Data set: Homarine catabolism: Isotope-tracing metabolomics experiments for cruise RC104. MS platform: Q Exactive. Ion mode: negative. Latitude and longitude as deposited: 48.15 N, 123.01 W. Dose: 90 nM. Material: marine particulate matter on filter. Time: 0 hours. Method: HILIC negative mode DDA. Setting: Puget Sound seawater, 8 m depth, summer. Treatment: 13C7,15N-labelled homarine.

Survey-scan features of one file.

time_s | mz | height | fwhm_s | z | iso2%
1123 | 206.1622 | 1.3e4 | 12 | - | -
1124 | 108.0383 | 2.2e4 | 23 | - | -
1124 | 169.0510 | 1.5e4 | 23 | - | -
1124 | 79.0288 | 1.3e4 | 9 | - | -
1125 | 175.0616 | 7.5e4 | 87 | - | -
1125 | 144.0556 | 5.7e4 | 15 | - | -
1125 | 177.0773 | 5.3e4 | 19 | - | -
1125 | 119.0238 | 5.1e4 | 31 | - | -
1125 | 202.0727 | 4.8e4 | 10 | - | -
1125 | 184.0620 | 3.4e4 | 6 | - | -
1125 | 165.0772 | 3.1e4 | 9 | - | -
1125 | 158.0349 | 2.6e4 | 5 | - | -
1125 | 135.0664 | 2.2e4 | 30 | - | -
1125 | 228.0884 | 2.1e4 | 34 | - | -
1125 | 264.9104 | 1.9e4 | 24 | - | -
1125 | 115.0289 | 1.9e4 | 18 | - | -
1125 | 125.0708 | 1.8e4 | 17 | - | -
1125 | 200.0933 | 1.8e4 | 75 | - | -
1125 | 158.0713 | 1.7e4 | 28 | - | -
1125 | 180.0769 | 1.7e4 | 62 | - | -
1125 | 92.9660 | 1.6e4 | 203 | - | -
1125 | 137.0709 | 1.6e4 | 9 | - | -
1125 | 203.0930 | 1.6e4 | 21 | - | -
1125 | 122.0711 | 1.5e4 | 16 | - | -
1125 | 93.0445 | 1.5e4 | 12 | - | -
1125 | 230.1042 | 1.4e4 | 12 | - | -
1125 | 143.0352 | 1.4e4 | 17 | - | -
1125 | 61.0094 | 1.3e4 | 17 | - | -
1125 | 254.4244 | 1.2e4 | 9 | - | -
1125 | 243.0995 | 1.2e4 | 34 | - | -
1127 | 284.2674 | 1.5e4 | 12 | - | -
1127 | 311.8970 | 1.3e4 | 8 | - | -
1127 | 125.8988 | 1.2e4 | 12 | - | -
1128 | 133.0395 | 4.1e4 | 42 | - | -
1128 | 176.0457 | 2.1e4 | 41 | - | -
1128 | 204.0882 | 1.7e4 | 22 | - | -
1129 | 121.0282 | 2.6e4 | 18 | - | -
1129 | 183.0667 | 2.2e4 | 18 | - | -
1129 | 162.0775 | 2.0e4 | 18 | - | -
1129 | 61.0205 | 1.3e4 | 20 | - | -
